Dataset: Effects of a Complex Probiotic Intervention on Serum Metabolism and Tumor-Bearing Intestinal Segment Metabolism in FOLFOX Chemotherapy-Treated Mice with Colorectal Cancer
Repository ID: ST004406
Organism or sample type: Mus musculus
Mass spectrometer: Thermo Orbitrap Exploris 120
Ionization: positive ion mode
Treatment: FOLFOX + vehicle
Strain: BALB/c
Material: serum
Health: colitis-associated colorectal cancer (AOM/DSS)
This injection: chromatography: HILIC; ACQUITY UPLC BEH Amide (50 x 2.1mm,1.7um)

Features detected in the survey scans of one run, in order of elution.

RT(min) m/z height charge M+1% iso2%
4.75 370.074 6.6e4 - - -
4.75 1094.414 4.3e4 - - -
4.77 70.065 5.4e5 - - -
4.77 156.069 2.1e5 - - -
4.77 613.159 1.1e5 - - -
4.77 971.264 4.6e4 - - -
4.77 874.339 4.6e4 2 72 -
4.78 157.074 3.0e5 - - -
4.78 1092.545 1.4e5 - - -
4.78 971.375 7.4e4 - - -
4.78 874.537 6.4e4 - - -
4.78 172.108 6.1e4 - - -
4.78 232.165 5.5e4 - - -
4.78 1095.539 5.5e4 - - -
4.78 284.171 4.8e4 - - -
4.78 1094.792 4.5e4 - - -
4.78 170.101 4.4e4 - - -
4.79 171.090 5.9e4 - - -
4.79 969.594 4.7e4 - - -
4.81 216.134 7.7e4 - - -
4.81 874.639 6.0e4 - - -
4.81 876.539 5.1e4 - - -
4.82 205.155 4.5e5 1 12 -
4.82 1092.920 1.8e5 - - -
4.82 1092.670 1.7e5 1 47 -
4.82 218.150 1.6e5 - - -
4.82 279.686 4.8e4 - - -
4.83 1038.896 7.7e4 - - -
4.83 876.241 6.0e4 - - -
4.83 71.068 5.0e4 - - -
4.83 220.926 5.0e4 - - -
4.83 177.061 4.5e4 - - -
4.85 115.087 2.4e6 - - -
4.85 174.124 2.6e5 - - -
4.85 175.107 1.4e5 - - -
4.85 301.152 9.5e4 - - -
4.85 297.145 9.5e4 - - -
4.85 874.238 4.6e4 - - -
4.85 875.940 4.3e4 2 156 -
4.86 188.139 2.9e5 - - -
4.86 1090.792 1.3e5 - - -
4.86 272.018 1.1e5 - - -
4.86 1038.523 5.3e4 - - -
4.86 973.816 4.8e4 - - -
4.87 70.065 7.7e5 - - -
4.87 134.094 7.2e4 - - -
4.87 175.135 5.6e4 - - -
4.87 146.165 4.3e4 - - -
4.88 116.090 1.4e5 - - -
4.88 1090.918 1.2e5 - - -
4.88 876.042 5.9e4 - - -
4.88 923.575 5.5e4 - - -
4.90 240.111 2.7e5 - - -
4.90 1093.045 1.5e5 - - -
4.90 971.818 6.7e4 - - -
4.90 521.773 6.4e4 - - -
4.90 923.353 5.3e4 - - -
4.90 159.113 4.6e4 - - -
4.90 274.013 4.3e4 - - -
4.91 191.139 1.9e6 1 9 -
4.91 189.135 5.8e5 - - -
4.91 260.197 2.8e5 - - -
4.91 521.272 2.3e5 - - -
4.91 175.111 2.2e5 - - -
4.91 133.090 7.8e4 - - -
4.91 874.739 5.5e4 - - -
4.91 694.360 4.7e4 3 134 -
4.92 176.116 3.8e5 - - -
4.92 521.021 2.3e5 2 51 -
4.92 130.097 1.5e5 - - -
4.92 147.118 1.1e5 - - -
4.92 971.486 9.4e4 - - -
4.92 1091.042 8.9e4 - - -
4.92 319.161 8.7e4 - - -
4.92 1091.167 8.0e4 - - -
4.92 116.065 4.8e4 - - -
4.92 876.639 4.6e4 - - -
4.92 973.599 4.6e4 - - -
4.93 1038.772 7.3e4 - - -
4.93 157.108 6.9e4 - - -
4.93 1091.291 4.5e4 - - -
4.95 130.086 2.2e6 - - -
4.95 129.102 2.3e5 - - -
4.95 190.138 4.4e4 - - -
4.96 144.102 1.7e5 - - -
4.96 158.092 1.6e5 - - -
4.96 190.157 6.6e4 - - -
4.96 1093.790 5.5e4 - - -
4.96 1039.146 5.0e4 - - -
4.97 169.095 9.4e4 - - -
4.97 876.141 8.9e4 - - -
4.97 1039.021 6.4e4 - - -
4.97 1039.272 4.4e4 - - -
4.99 175.129 2.0e5 - - -
4.99 131.090 1.5e5 - - -
4.99 191.077 1.1e5 - - -
4.99 874.438 6.5e4 - - -
4.99 391.961 6.1e4 - - -
4.99 247.151 5.7e4 - - -
4.99 189.151 5.2e4 - - -
5.00 84.081 6.8e5 1 7 -
5.00 148.111 6.5e4 - - -
5.01 357.250 4.4e5 1 20 -
5.01 208.156 2.0e5 - - -
5.01 151.062 9.5e4 - - -
5.01 179.128 7.9e4 - - -
5.01 876.340 7.8e4 - - -
5.01 1038.647 6.6e4 - - -
5.01 971.708 5.8e4 - - -
5.02 161.129 1.7e6 - - -
5.02 156.069 1.7e5 - - -
5.02 138.055 4.4e4 - - -
5.04 147.105 5.6e4 - - -
5.04 107.060 4.5e4 - - -
5.05 197.989 9.2e4 - - -
5.06 162.132 1.3e5 - - -
5.06 369.250 1.2e5 - - -
5.07 185.128 5.3e4 - - -
5.09 228.090 9.6e4 - - -
5.09 174.973 6.8e4 - - -
5.10 309.166 9.6e5 1 13 3
5.10 151.626 6.9e5 2 16 -
5.10 298.187 2.8e5 1 14 -
5.10 302.244 4.3e4 - - -
5.11 175.143 1.6e6 1 9 -
5.11 223.045 7.1e4 - - -
5.11 291.155 5.0e4 - - -
5.14 180.102 5.6e4 - - -
5.15 74.060 5.8e5 - - -
5.16 114.066 8.2e5 - - -
5.16 104.071 6.2e5 1 5 -
5.16 126.055 4.0e5 - - -
5.16 72.081 3.0e5 - - -
5.16 146.081 2.2e5 - - -
5.16 106.086 1.6e5 - - -
5.16 152.071 1.5e5 - - -
5.16 95.060 1.3e5 - - -
5.16 109.076 1.1e5 - - -
5.16 98.060 8.4e4 - - -
5.16 131.082 6.2e4 - - -
5.16 92.071 5.9e4 - - -
5.16 124.039 5.1e4 - - -
5.18 99.092 9.4e4 - - -
5.19 246.243 5.8e4 - - -
5.19 108.044 5.5e4 - - -
5.20 250.178 1.3e5 - - -
5.20 617.180 4.4e4 - - -
5.22 316.188 6.1e4 - - -
5.22 317.115 5.9e4 - - -
5.23 301.141 1.3e5 - - -
5.23 230.248 5.4e4 - - -
5.23 207.149 4.5e4 - - -
5.23 332.162 4.3e4 - - -
5.24 97.076 6.2e5 - - -
5.24 616.177 1.1e5 - - -
5.24 202.180 1.1e5 - - -
5.24 206.152 7.7e4 - - -
5.24 151.123 7.2e4 - - -
5.24 84.064 6.4e4 - - -
5.24 218.212 4.6e4 - - -
5.26 122.081 9.3e5 1 5 -
5.26 191.154 7.2e4 - - -
5.27 266.173 9.0e4 - - -
5.27 177.139 8.7e4 - - -
5.28 165.139 7.3e4 - - -
5.28 289.072 5.6e4 - - -
5.30 120.081 1.6e5 - - -
5.30 106.065 6.2e4 - - -
5.30 135.121 4.5e4 - - -
5.31 663.455 5.0e4 1 52 -
5.33 276.207 5.3e4 - - -
5.33 680.481 4.5e4 1 46 -
5.39 205.170 5.4e4 - - -
5.41 183.149 5.3e4 - - -
5.42 130.159 4.2e5 1 9 -
5.44 260.212 9.4e4 1 21 -
5.45 322.911 5.8e4 - - -
5.48 246.197 7.3e4 - - -
5.57 250.988 1.1e5 - - -
5.70 429.211 9.6e4 - - -
5.71 338.342 2.7e5 1 23 -
5.77 647.460 1.3e5 1 48 -
5.92 74.097 1.2e6 - - -
